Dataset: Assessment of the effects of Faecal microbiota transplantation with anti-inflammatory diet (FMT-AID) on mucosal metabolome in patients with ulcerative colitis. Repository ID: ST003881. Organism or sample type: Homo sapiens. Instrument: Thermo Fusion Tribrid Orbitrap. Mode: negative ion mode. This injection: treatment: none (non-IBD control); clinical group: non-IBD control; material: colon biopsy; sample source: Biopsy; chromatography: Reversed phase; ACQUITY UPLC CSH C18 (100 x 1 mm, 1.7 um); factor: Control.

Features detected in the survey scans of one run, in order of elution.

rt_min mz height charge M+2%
1.79 196.8115 8.4e4 1 -
1.79 136.0282 7.5e4 - -
1.79 288.9225 5.2e4 - -
1.79 192.9900 4.7e4 - -
1.79 181.0368 4.6e4 - -
1.79 92.0253 4.6e4 - -
1.79 203.0187 4.2e4 - -
1.79 135.0141 3.1e4 - -
1.79 162.8422 2.5e4 - -
1.79 197.7780 2.3e4 - -
1.79 211.8309 1.9e4 - -
1.79 260.9775 1.7e4 - -
1.79 194.9871 1.6e4 - -
1.79 290.9195 1.5e4 - -
1.79 197.8151 1.4e4 - -
1.79 312.9193 1.1e4 - -
1.79 332.9765 1.1e4 - -
1.79 135.0435 7.9e3 - -
1.79 273.8741 6.8e3 - -
1.79 141.0556 6.6e3 - -
1.82 286.9254 5.6e4 - -
1.82 250.9487 3.8e4 - -
1.82 197.8397 2.4e4 - -
1.82 252.9458 2.3e4 - -
1.82 146.8667 2.0e4 - -
1.82 144.8696 1.8e4 - -
1.82 165.8440 1.4e4 - -
1.82 296.9540 1.3e4 - -
1.82 170.8708 1.2e4 - -
1.82 128.8813 8.9e3 - -
1.82 166.8350 8.2e3 - -
1.85 156.8955 5.5e4 - -
1.85 161.8498 4.6e4 - -
1.85 264.0741 3.2e4 - -
1.85 443.0712 2.5e4 - -
1.85 197.7760 2.4e4 - -
1.85 135.0130 2.2e4 - -
1.85 195.7796 1.9e4 - -
1.85 199.7733 1.1e4 - -
1.85 236.8578 7.7e3 - -
